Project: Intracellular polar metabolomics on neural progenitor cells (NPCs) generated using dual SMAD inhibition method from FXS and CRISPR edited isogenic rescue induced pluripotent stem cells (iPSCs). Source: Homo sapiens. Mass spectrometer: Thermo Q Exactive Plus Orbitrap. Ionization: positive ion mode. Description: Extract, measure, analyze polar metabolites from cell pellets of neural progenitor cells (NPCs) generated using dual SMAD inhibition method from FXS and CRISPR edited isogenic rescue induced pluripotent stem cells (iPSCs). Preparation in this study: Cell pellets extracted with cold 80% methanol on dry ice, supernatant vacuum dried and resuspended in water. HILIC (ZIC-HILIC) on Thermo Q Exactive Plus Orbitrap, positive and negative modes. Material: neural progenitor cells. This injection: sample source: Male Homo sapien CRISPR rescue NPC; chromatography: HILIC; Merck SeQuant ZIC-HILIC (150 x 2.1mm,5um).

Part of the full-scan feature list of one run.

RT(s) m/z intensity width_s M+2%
795 175.090 3.0e4 16 -
797 122.096 4.5e4 10 -
797 109.101 3.9e4 16 -
798 229.166 2.8e5 6 -
798 73.077 5.7e4 7 -
798 131.129 5.1e4 32 -
798 81.070 3.5e4 10 -
800 279.101 4.6e4 77 -
800 200.058 4.3e4 14 -
801 148.087 4.9e4 78 -
801 190.097 4.0e4 30 -
801 207.017 3.5e4 7 -
803 176.118 9.7e4 41 -
803 180.065 4.3e4 33 -
803 71.061 3.4e4 26 -
803 203.102 3.1e4 12 -
804 125.060 3.4e4 13 -
806 120.066 4.1e4 26 -
806 152.107 3.8e4 22 -
806 117.139 3.7e4 23 -
807 105.066 4.7e4 13 -
807 149.060 2.7e4 16 -
810 161.071 4.1e4 22 -
810 227.102 3.6e4 16 -
810 116.144 3.2e4 16 -
811 127.087 4.6e5 30 -
811 198.112 4.1e4 32 -
811 278.247 3.5e4 26 -
813 150.077 1.2e5 84 -
813 101.116 4.1e4 56 -
813 128.954 3.1e4 7 -
814 100.040 4.7e4 138 -
814 102.013 3.6e4 19 -
816 175.108 4.3e4 16 -
816 163.075 3.4e4 29 -
816 398.264 2.6e4 9 -
817 122.096 3.6e4 14 -
817 183.077 3.5e4 23 -
817 152.107 3.0e4 6 -
819 208.133 4.3e4 46 -
820 196.107 4.0e4 32 -
821 91.054 8.5e4 13 -
821 128.107 4.9e4 152 -
821 210.133 4.3e4 154 -
821 259.956 4.1e4 70 -
821 172.169 3.9e4 51 -
821 81.070 3.6e4 7 -
821 124.112 3.6e4 36 -
821 149.060 3.1e4 12 -
823 209.149 3.8e4 22 -
824 706.080 5.1e4 16 -
826 245.113 4.0e4 22 -
826 192.102 3.0e4 17 -
827 118.083 8.0e4 55 -
827 216.087 3.9e4 23 -
827 285.200 3.8e4 46 -
827 147.091 3.2e4 19 -
827 133.086 3.0e4 19 -
827 296.045 3.0e4 12 -
829 133.079 5.4e4 59 -
829 154.050 4.4e4 56 -
829 400.243 3.2e4 29 -
829 253.147 2.9e4 14 -
830 201.160 4.2e4 33 -
830 192.098 4.1e4 12 -
830 198.112 3.9e4 12 -
830 234.185 3.6e4 7 -
830 198.076 2.7e4 9 -
832 710.219 6.6e4 56 -
832 112.039 4.7e4 33 -
832 161.071 4.2e4 81 -
832 125.060 3.4e4 26 -
832 152.107 3.3e4 7 -
833 709.790 6.2e4 19 -
833 206.067 4.5e4 83 -
833 207.017 3.7e4 32 -
833 85.029 3.4e4 23 -
833 105.106 3.3e4 23 -
834 127.087 4.4e5 9 -
834 217.950 5.2e4 136 -
834 75.094 4.6e4 56 -
834 175.090 2.8e4 9 -
836 118.082 7.6e4 30 -
836 268.115 5.2e4 26 -
836 73.077 3.8e4 33 -
836 117.139 3.2e4 7 -
837 358.233 4.4e4 54 -
839 110.073 3.8e4 16 -
839 192.102 3.5e4 12 -
839 185.165 3.3e4 19 -
840 88.079 5.8e4 25 -
840 212.105 4.6e4 16 -
840 123.060 4.6e4 12 -
840 136.067 4.4e4 30 -
840 285.180 4.3e4 20 -
840 182.117 2.8e4 9 -
842 91.055 9.7e4 20 -
842 429.278 5.5e4 158 -
842 240.142 4.2e4 28 -
842 219.105 4.2e4 13 -
842 317.934 4.0e4 38 -
842 198.112 3.9e4 20 -
842 230.102 3.2e4 13 -
843 122.096 3.9e4 16 -
845 127.087 4.4e5 7 -
845 377.926 3.9e4 26 -
845 331.944 3.5e4 26 -
845 254.938 3.4e4 16 -
845 123.079 3.2e4 10 -
846 122.086 4.5e4 17 -
846 175.090 4.1e4 20 -
846 706.223 3.5e4 13 -
846 195.076 3.2e4 7 -
848 360.149 1.2e5 9 -
848 268.092 7.8e4 36 -
848 145.049 7.1e4 41 -
849 227.102 3.4e4 10 -
849 188.129 3.3e4 28 -
849 113.060 2.9e4 12 -
850 123.060 5.1e4 12 -
850 223.154 3.7e4 13 -
850 196.107 3.2e4 13 -
852 178.086 4.3e4 26 -
852 178.035 4.0e4 35 -
852 234.185 3.9e4 10 -
852 365.206 3.9e4 38 -
852 163.075 3.6e4 28 -
852 416.866 3.2e4 9 -
853 89.073 4.0e4 80 -
853 147.092 4.0e4 10 -
853 186.112 3.6e4 12 -
855 618.072 1.0e5 28 -
855 215.157 4.9e4 84 -
855 212.105 4.9e4 13 -
855 705.937 4.8e4 9 -
855 150.055 4.3e4 72 -
855 130.123 3.8e4 9 -
855 216.087 3.6e4 10 -
855 173.201 3.5e4 17 -
856 108.081 3.1e4 7 -
858 196.097 4.4e4 17 -
858 105.106 3.4e4 10 -
858 400.243 2.9e4 22 -
859 141.121 4.4e4 16 -
859 81.070 3.7e4 17 -
859 88.095 3.0e4 12 -
859 107.070 2.8e4 14 -
861 184.097 5.2e4 84 -
861 285.200 4.4e4 32 -
861 120.081 4.2e4 56 -
861 292.186 3.7e4 10 -
861 207.017 3.6e4 32 -
861 180.113 3.3e4 6 -
863 164.118 4.8e4 16 -
863 230.102 4.3e4 17 -
863 201.972 4.3e4 120 -
863 208.097 3.9e4 14 -
863 195.076 3.9e4 19 -
863 174.076 3.9e4 13 -
863 164.128 3.9e4 13 -
863 240.142 3.6e4 17 -
863 234.185 3.3e4 10 -
865 118.082 8.9e4 43 -
865 706.081 6.5e4 26 -
865 136.056 5.1e4 29 -
865 268.186 4.4e4 39 -
865 109.101 4.3e4 83 -
866 123.051 5.8e4 145 -
866 206.081 4.3e4 70 -
866 180.044 3.7e4 22 -
868 828.253 5.9e4 12 -
868 278.247 3.9e4 22 -
868 200.058 3.8e4 30 -
868 216.087 3.8e4 19 -
869 183.078 4.3e4 56 -
869 209.149 3.8e4 16 -
869 198.112 3.6e4 28 -
869 112.112 3.5e4 12 -
869 245.113 3.2e4 12 -
871 239.106 2.0e5 7 -
871 196.107 3.1e4 12 -
872 175.108 4.5e4 61 -
872 268.084 3.3e4 22 -
874 85.029 4.5e4 19 -
874 222.181 3.4e4 16 -
875 74.099 6.2e4 65 -
875 122.086 4.9e4 16 -
875 128.954 4.3e4 51 -
875 208.133 3.4e4 13 -
875 167.093 2.9e4 16 -
876 178.086 4.2e4 104 -
876 180.113 3.4e4 22 -
876 198.076 3.3e4 16 -
879 150.077 1.4e5 56 -
879 259.956 4.1e4 28 -
881 172.169 4.4e4 67 -
881 146.137 4.4e4 45 -
881 105.106 3.4e4 17 -
882 91.055 1.0e5 16 -
882 122.086 4.7e4 12 -
